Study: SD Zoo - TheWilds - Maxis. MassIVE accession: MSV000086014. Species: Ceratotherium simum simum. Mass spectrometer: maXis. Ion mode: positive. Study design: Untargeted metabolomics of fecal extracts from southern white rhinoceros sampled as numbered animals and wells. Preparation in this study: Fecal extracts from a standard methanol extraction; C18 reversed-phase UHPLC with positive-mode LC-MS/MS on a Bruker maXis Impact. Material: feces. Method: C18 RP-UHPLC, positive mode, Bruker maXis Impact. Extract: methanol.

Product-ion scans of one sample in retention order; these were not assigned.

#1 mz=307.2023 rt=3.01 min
strong (>30%): 305.093
medium (5-30%): 97.067 120.080 146.061 166.087 231.056 259.086 263.070 277.098 287.083 307.202
weak (<5%): 123.049 136.076 179.000 195.028 235.074 278.085 288.075

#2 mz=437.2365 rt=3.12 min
strong (>30%): 437.235
medium (5-30%): 129.103 163.039 207.118 209.081 211.094 230.076 253.137 257.069 265.101 272.104 283.096 289.119 299.084 316.161 435.254
weak (<5%): 131.001 137.065 231.049

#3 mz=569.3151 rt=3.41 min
strong (>30%): 569.314
medium (5-30%): 123.046 129.103 188.072 205.057 205.091 272.092 281.084 329.110 329.163 330.145 341.065 379.089 397.091
weak (<5%): 122.061 133.068 151.040 237.114 267.119 281.139 295.097 309.127 311.184 343.096 345.116 369.149 499.037 523.183

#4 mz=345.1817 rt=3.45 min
strong (>30%): 345.181
medium (5-30%): 118.066 218.118 245.128 283.110 311.103 329.114
weak (<5%): 101.061 119.068 144.048 144.068 145.076 162.054 185.106 219.121 227.083 227.118 241.096 244.098 246.133 247.077 255.078 255.116 269.092 273.089 293.091 301.119 327.174

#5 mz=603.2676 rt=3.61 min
strong (>30%): 245.071 263.081 415.164
medium (5-30%): 227.060 246.075 264.084 416.167 417.165 433.175
weak (<5%): 281.091

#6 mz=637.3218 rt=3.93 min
strong (>30%): 287.140 305.151 343.166 344.172 637.320
medium (5-30%): 245.128 257.128 261.123 288.143 303.135 306.153 311.084 321.144 323.144 325.157 325.198 333.063 345.178 468.215 469.256 512.235
weak (<5%): 140.070 313.117 329.137 334.068 470.263

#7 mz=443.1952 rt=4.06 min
strong (>30%): 241.076 259.086 277.096
medium (5-30%): 93.071 140.071 145.104 203.063 223.063 242.077 260.089 278.098 295.109 315.134 441.253 443.192
weak (<5%): 147.041 213.071 297.117 302.195 317.130

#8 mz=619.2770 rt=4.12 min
strong (>30%): 477.988 540.008 558.019
medium (5-30%): 125.991 140.072 148.076 166.089 269.937 287.139 289.158 311.140 313.155 331.954 337.119 338.126 339.135 351.960 393.972 413.979 415.978 452.219 455.990 457.987 462.199 475.993 541.009 601.259 603.282

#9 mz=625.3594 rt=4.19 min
strong (>30%): 622.028
medium (5-30%): 344.175 468.250 469.254 477.988 540.006 593.332 594.336 623.032
weak (<5%): 558.015

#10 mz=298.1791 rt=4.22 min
strong (>30%): 83.087 126.092 152.073 166.087 178.088 180.103 212.131 213.138 225.139 285.159
medium (5-30%): 108.079 120.082 124.079 132.082 134.101 138.092 146.061 148.076 150.092 160.079 211.124 226.146 227.153 241.172 271.145 272.150 284.156 286.166

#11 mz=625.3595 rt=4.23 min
strong (>30%): 622.027
medium (5-30%): 477.992 540.006 623.031
weak (<5%): 558.020

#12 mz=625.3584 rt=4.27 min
strong (>30%): 622.029
medium (5-30%): 468.250 477.990 540.008 593.335 623.032
weak (<5%): 344.173 558.017

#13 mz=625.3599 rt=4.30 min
strong (>30%): 622.028
medium (5-30%): 468.250 540.007 593.335 623.032
weak (<5%): 344.175 477.989 558.018

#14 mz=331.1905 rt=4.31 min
strong (>30%): 190.123 272.202 290.212
medium (5-30%): 105.072 119.087 123.083 131.089 132.082 133.102 143.087 149.101 159.119 160.110 161.097 161.126 162.093 165.090 172.119 176.108 177.112 189.091 204.139 221.156 244.206 273.203 313.184 316.227 329.161

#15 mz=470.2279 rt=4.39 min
strong (>30%): 345.145
medium (5-30%): 123.043 161.096 179.067 193.083 209.079 229.133 237.110 241.134 246.107 251.185 256.164 271.100 287.134 327.131 329.126 346.149 347.157 367.189 415.153 452.188 467.230 468.339
weak (<5%): 147.114 163.123 175.077 218.115 343.086

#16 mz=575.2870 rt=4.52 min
strong (>30%): 140.070 148.076 287.140 289.154 434.210 435.213
medium (5-30%): 122.061 123.046 149.081 195.100 229.132 241.168 261.121 261.161 267.155 288.142 290.160 291.156 314.162 333.179 392.195 393.212 394.213 436.221 541.279 573.311 575.285
weak (<5%): 376.206

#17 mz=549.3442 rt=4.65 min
strong (>30%): 299.176 300.183
medium (5-30%): 301.187 424.258 425.267 426.270 549.344

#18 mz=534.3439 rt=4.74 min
strong (>30%): 534.344
medium (5-30%): 137.063 183.064 195.097 239.125 351.174 488.336 489.343 491.300
weak (<5%): 165.050 235.133 307.108 325.122 532.326

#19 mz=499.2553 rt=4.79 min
strong (>30%): 269.107 287.117 305.128
medium (5-30%): 251.097 270.111 288.120 306.131 323.136 499.259

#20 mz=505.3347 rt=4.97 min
strong (>30%): 505.332
medium (5-30%): 107.086 119.087 173.128 250.175 283.110
weak (<5%): 99.043 131.070 133.100 137.058 181.083 205.080 263.086 273.107 291.136 404.276

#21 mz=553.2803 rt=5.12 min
strong (>30%): 255.186 387.232 388.238 553.278
medium (5-30%): 123.083 211.096 237.112 243.186 244.192 256.193 267.115 267.150 277.139 295.150 311.149 313.123 336.258 366.261 386.221 389.243 407.223 430.168 432.192 480.330 550.404 551.422
weak (<5%): 255.152 450.319

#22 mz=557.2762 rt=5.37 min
strong (>30%): 255.151 374.186 388.202 389.210 557.277
medium (5-30%): 123.042 137.060 157.019 181.084 197.080 211.094 239.120 256.149 269.128 297.127 315.134 327.141 360.173 375.204 390.215 427.227 434.216 436.219 529.282 530.281 539.268 540.259 555.261

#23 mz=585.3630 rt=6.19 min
strong (>30%): 311.135 485.219 486.223 528.237
medium (5-30%): 123.045 129.103 137.061 153.128 235.127 237.108 251.124 312.143 337.151 455.219 457.227 484.226 487.226 501.259 510.219 511.237 512.227 529.236 539.262 566.245 567.258 568.256 583.296
weak (<5%): 224.200

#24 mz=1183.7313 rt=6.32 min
strong (>30%): 1183.732
weak (<5%): 129.104 183.152 340.182 454.319 479.365 542.315 601.379 705.392 731.431 880.367 932.544 933.576 941.599 956.590 1155.781

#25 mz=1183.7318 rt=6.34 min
strong (>30%): 1183.730
weak (<5%): 129.102 183.149 211.147 247.139 252.207 314.172 329.073 340.195 542.321 569.278 583.369 601.379 602.281 602.386 705.383 730.411 765.519 793.492 804.449 805.485 922.600 932.551 1155.752

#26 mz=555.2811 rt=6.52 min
strong (>30%): 197.079 237.108 295.158 483.280 527.265
medium (5-30%): 121.063 123.040 141.054 165.051 205.063 239.059 263.123 279.129 293.136 311.150 445.231 484.277 509.216 511.238 553.299

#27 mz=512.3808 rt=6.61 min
strong (>30%): 512.383
medium (5-30%): 123.044 235.132 237.113 251.133 267.118 295.150 327.288 451.212 452.217 453.224 455.312 477.294
weak (<5%): 176.992 177.091 193.087 197.080 223.092 265.112 293.139 456.300 478.295 489.275 493.224

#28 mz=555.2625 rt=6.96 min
strong (>30%): 553.280 555.260
medium (5-30%): 237.111 464.219 465.229 523.273 537.254 552.272
weak (<5%): 509.254

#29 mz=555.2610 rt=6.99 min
strong (>30%): 553.280
medium (5-30%): 525.291 555.262
weak (<5%): 481.299

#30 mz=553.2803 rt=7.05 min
strong (>30%): 551.265 553.281
medium (5-30%): 481.296 522.228 523.231 551.352
weak (<5%): 123.043 464.217 479.284 482.304 509.256 525.283

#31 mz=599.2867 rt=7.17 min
strong (>30%): 511.235 512.238 542.253 567.258
medium (5-30%): 123.043 181.083 233.157 237.111 293.174 510.231 513.244 539.259 543.260 568.267 599.286
weak (<5%): 195.100 223.095 295.150 311.141 483.245 537.224 544.250 597.265

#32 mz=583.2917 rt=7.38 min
strong (>30%): 583.290
medium (5-30%): 123.043 137.058 193.085 237.109 295.150 313.162 523.233 524.239 581.281
weak (<5%): 121.062 177.125 181.087 195.098 197.083 209.076 239.095 279.121 283.113 309.169 409.220 511.304 522.221

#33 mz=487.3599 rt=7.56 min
strong (>30%): 487.360
medium (5-30%): 133.102 137.059
weak (<5%): 80.949 111.082 123.042 153.057 153.090 181.083 199.049 209.115 237.114 283.125 305.159

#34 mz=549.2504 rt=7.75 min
strong (>30%): 521.256 549.252
medium (5-30%): 123.040 132.987 137.055 237.110 253.101 291.124 319.116 371.065 421.185 421.241 478.237 479.248 481.246 493.263 507.287 520.250 522.257 523.268 524.245 525.281 531.247 533.252 535.265 546.461

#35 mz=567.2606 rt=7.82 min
strong (>30%): 510.227 524.242 567.261
medium (5-30%): 123.043 123.079 137.059 193.084 251.126 295.154 451.251 495.279 509.221 511.228 523.275 525.248 539.263 540.280 549.259 565.286
weak (<5%): 139.077 191.072 238.117 265.105 437.206 505.268 521.262 526.255 533.261

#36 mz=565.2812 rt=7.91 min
strong (>30%): 565.282
medium (5-30%): 493.294 507.245 523.271 524.239
weak (<5%): 123.042 137.060 181.126 191.066 193.084 209.074 211.095 249.112 283.110 311.143 335.159 335.189 508.242 510.224 522.264 525.240 534.258 535.237 535.286 539.265

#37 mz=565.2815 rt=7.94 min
strong (>30%): 565.281
medium (5-30%): 123.041 223.092 524.246
weak (<5%): 132.988 193.083 211.093 237.111 320.152 323.144 345.152 475.240 506.266 507.242 510.229 520.245 521.255 523.275 533.254 534.264 537.285 539.288

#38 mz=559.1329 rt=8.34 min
strong (>30%): 559.129
medium (5-30%): 121.065 123.044 123.081 137.060 177.088 181.085 197.077 211.097 223.096 237.110 237.146 253.141 293.138 295.152 309.169 311.156 361.128 427.231 499.254 557.255 557.429

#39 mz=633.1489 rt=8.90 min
strong (>30%): 633.150
medium (5-30%): 123.040 123.083 195.101 197.079 313.161 329.155
weak (<5%): 153.049 158.968 179.072 181.082 207.103 226.947 237.111 239.088 255.120 265.106 295.150 299.057 311.149 325.180 333.165 353.158 355.079 361.022 367.263 369.186 631.334

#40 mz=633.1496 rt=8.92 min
strong (>30%): 633.147
medium (5-30%): 123.042 137.058 138.065 181.083 197.080 223.095 235.130 237.112 253.152 295.148 311.148 329.150 351.182 631.327
weak (<5%): 221.115 226.952 269.136 271.113 279.132 289.098 312.158 339.144 355.066 381.185 443.195 631.380 631.460

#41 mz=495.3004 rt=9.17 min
strong (>30%): 495.300
medium (5-30%): 121.063 123.042 137.060 147.002 163.074 179.070 181.084 184.889 191.066 193.082 195.100 197.079 209.077 211.095 235.097 235.136 237.109 251.126 295.153 297.134 307.153 309.167 323.152 325.161 365.192 369.190 493.246

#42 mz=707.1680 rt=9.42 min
strong (>30%): 707.167
medium (5-30%): 123.044 197.079 237.109 351.183
weak (<5%): 137.059 139.076 181.080 193.050 195.102 196.104 211.092 219.102 223.062 251.096 253.110 253.143 255.124 283.118 297.163 307.150 311.149 323.148 353.196 367.172 379.179 385.178 425.213

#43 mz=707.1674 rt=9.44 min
strong (>30%): 707.167
medium (5-30%): 123.042 124.087 137.059 179.068 181.084 195.102 197.079 200.954 209.079 221.115 223.093 237.113 249.110 253.141 255.120 267.122 295.154 313.160 323.149 329.154 337.193 367.162 369.198 381.190 399.197 401.176 705.378

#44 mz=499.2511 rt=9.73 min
strong (>30%): 123.043 179.068 181.085 197.081 237.111 251.128 295.149 497.269
medium (5-30%): 121.064 137.058 165.053 179.105 193.085 195.101 211.095 221.117 223.095 235.130 253.109 253.139 255.123 267.123 293.134 293.174 309.163 311.145 369.191 499.246

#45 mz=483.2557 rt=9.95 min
strong (>30%): 123.044 137.058 179.069 181.084 195.102 237.110 295.152
medium (5-30%): 163.075 177.088 179.103 193.084 197.080 209.081 221.117 223.094 235.131 238.112 251.127 253.139 267.123 291.157 293.137 293.166 311.147 351.174 353.193 481.246 483.258

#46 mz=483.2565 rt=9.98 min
strong (>30%): 123.042 179.068 181.084 195.099 209.079 235.132 237.110 295.152
medium (5-30%): 121.062 137.058 177.087 193.085 197.079 205.083 221.117 238.111 239.125 251.126 255.122 277.139 293.137 309.169 311.147 335.187 351.174 353.194 367.176 481.255

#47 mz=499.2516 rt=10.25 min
strong (>30%): 123.042 137.059 179.068 181.084 195.100 209.079 235.131 237.110 251.126 295.152 497.268
medium (5-30%): 158.965 165.053 177.090 179.105 193.083 223.095 238.113 253.105 255.121 267.120 269.138 293.171 309.167 311.146 325.161 369.191 499.254

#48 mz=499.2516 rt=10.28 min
strong (>30%): 123.042 137.059 181.084 195.100 197.079 235.131 237.110 251.126 295.152 325.164
medium (5-30%): 158.964 163.074 177.089 179.068 179.104 193.086 209.081 211.094 223.095 238.114 267.120 309.165 311.148 351.178 369.188 497.234 497.280 499.256

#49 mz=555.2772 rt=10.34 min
strong (>30%): 123.043 181.085 193.086 195.099 197.080 237.110 251.125 295.150 311.149
medium (5-30%): 121.063 137.059 163.074 179.068 209.080 223.093 226.954 235.133 253.104 255.122 267.121 293.139 293.175 307.151 309.165 351.180 365.192 553.292 555.274

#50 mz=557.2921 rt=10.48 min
strong (>30%): 123.043 137.058 158.964 179.068 181.084 193.085 195.099 209.078 223.094 237.110 251.124 295.154 311.149 555.285 557.291
medium (5-30%): 121.064 179.108 197.079 235.132 238.116 253.105 255.122 293.137 309.166 351.179 353.195 367.206 369.187

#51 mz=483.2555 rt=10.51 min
strong (>30%): 123.043 179.069 181.085 193.085 195.100 237.110 295.151
medium (5-30%): 137.060 151.073 177.089 179.105 209.079 209.116 223.097 235.130 238.113 251.126 265.103 277.143 293.135 293.172 309.133 309.164 311.146 351.178 353.195 481.262 483.260
